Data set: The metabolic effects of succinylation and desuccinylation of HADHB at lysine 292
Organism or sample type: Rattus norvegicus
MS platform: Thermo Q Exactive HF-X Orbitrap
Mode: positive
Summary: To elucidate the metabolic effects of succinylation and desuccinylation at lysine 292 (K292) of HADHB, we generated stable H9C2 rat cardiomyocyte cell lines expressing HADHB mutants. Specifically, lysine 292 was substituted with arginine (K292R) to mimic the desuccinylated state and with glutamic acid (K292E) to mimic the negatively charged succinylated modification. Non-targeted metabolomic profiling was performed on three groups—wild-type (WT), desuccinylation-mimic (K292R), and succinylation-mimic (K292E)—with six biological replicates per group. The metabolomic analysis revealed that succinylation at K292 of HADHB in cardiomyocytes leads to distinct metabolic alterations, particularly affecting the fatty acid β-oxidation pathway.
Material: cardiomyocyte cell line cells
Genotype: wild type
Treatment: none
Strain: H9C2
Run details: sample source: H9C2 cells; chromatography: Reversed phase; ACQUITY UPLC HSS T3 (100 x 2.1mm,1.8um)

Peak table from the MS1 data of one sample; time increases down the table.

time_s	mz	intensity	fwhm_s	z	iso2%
384	129.0546	1.7e6	6	-	-
384	318.1912	1.7e6	4	-	-
384	253.1437	1.5e6	5	-	-
384	786.5110	1.5e6	5	-	-
384	127.1232	1.2e6	7	-	-
384	328.3203	1.0e6	16	-	-
384	84.3979	8.4e5	5	-	-
385	256.2264	9.9e6	5	1	-
385	299.1490	8.9e6	5	-	-
385	132.0807	3.3e6	7	-	-
385	811.6655	3.2e6	11	-	-
385	795.5988	2.8e6	6	-	-
385	781.5502	2.8e6	4	-	-
385	106.0654	2.4e6	10	-	-
385	267.1582	2.3e6	5	-	-
385	851.3950	2.3e6	4	-	-
385	165.0756	2.0e6	4	-	-
385	144.0807	1.8e6	6	-	-
385	189.1639	1.7e6	10	-	-
385	104.0515	1.5e6	4	-	-
385	332.0977	1.4e6	5	-	-
385	175.8898	1.2e6	16	-	-
386	719.5957	4.5e6	15	-	-
386	418.2212	3.7e6	5	-	-
386	538.4444	3.0e6	23	-	-
386	103.0545	2.1e6	5	-	-
386	755.5378	1.8e6	4	-	-
386	113.0348	1.5e6	7	-	-
386	84.3954	1.2e6	15	-	-
386	145.1014	1.0e6	11	-	-
386	90.0651	9.4e5	8	-	-
387	153.1271	1.1e7	6	-	-
387	94.0657	8.7e6	25	-	-
387	279.2316	5.7e6	7	-	-
387	208.2055	2.7e6	4	-	-
387	469.3482	1.8e6	13	-	-
387	239.2007	1.6e6	17	-	-
387	295.1899	1.6e6	17	-	-
387	83.0861	1.2e6	3	-	-
387	525.3752	7.5e6	32	1	-
387	125.0960	5.0e6	7	-	-
387	268.2274	4.8e6	6	-	-
387	86.0969	3.9e6	60	-	-
387	149.1324	3.7e6	7	-	-
387	291.2432	3.5e6	4	-	-
387	183.0808	2.6e6	13	-	-
387	203.1798	2.4e6	13	-	-
387	146.0187	1.7e6	41	-	-
387	230.2110	1.6e6	4	-	-
387	120.9664	1.5e6	29	-	-
387	87.4011	1.3e6	17	-	-
388	546.3218	1.1e7	6	1	-
388	186.1847	9.7e6	6	-	-
388	748.5219	8.9e6	29	-	-
388	717.5907	8.2e6	9	-	-
388	121.1014	5.0e6	13	-	-
388	774.5377	3.6e6	31	-	-
388	288.2529	3.2e6	4	-	-
388	795.6127	2.9e6	7	-	-
388	236.1640	2.7e6	3	-	-
388	745.5936	2.6e6	6	-	-
388	803.6208	2.0e6	8	-	-
388	151.1480	1.6e6	10	-	-
388	81.6175	1.0e6	14	-	-
389	307.2467	5.6e6	6	-	-
389	355.0704	3.7e6	10	-	-
389	745.5608	3.6e6	10	-	-
389	777.5654	3.3e6	31	-	-
389	311.2578	3.1e6	10	-	-
389	476.2769	3.0e6	9	-	-
389	793.5910	2.8e6	14	-	-
389	221.1898	2.5e6	17	-	-
389	727.5477	2.4e6	28	-	-
389	161.1322	2.4e6	19	-	-
389	247.0968	1.9e6	4	-	-
389	101.0601	1.6e6	14	-	-
389	96.9223	1.5e6	30	-	-
389	167.1432	1.2e6	4	-	-
390	689.5620	1.1e7	28	-	-
390	417.2817	9.4e6	5	1	-
390	518.3243	9.2e6	7	1	-
390	778.5729	5.8e6	34	-	-
390	324.2732	5.0e6	4	-	-
390	468.3452	4.9e6	24	-	-
390	198.1857	3.6e6	6	-	-
390	129.1277	3.5e6	6	-	-
390	389.2288	3.5e6	5	-	-
390	396.3317	3.1e6	24	-	-
390	705.5195	3.0e6	7	-	-
390	329.2290	2.8e6	5	-	-
390	111.1170	2.5e6	23	-	-
390	254.2111	2.1e6	6	-	-
390	786.5110	2.1e6	7	-	-
390	477.2806	2.1e6	4	-	-
390	700.5568	2.0e6	9	-	-
390	439.3243	1.7e6	10	-	-
390	182.1446	1.6e6	4	-	-
390	725.5276	8.9e6	35	1	-
390	203.0702	7.9e6	5	-	-
390	500.3777	6.0e6	4	-	-
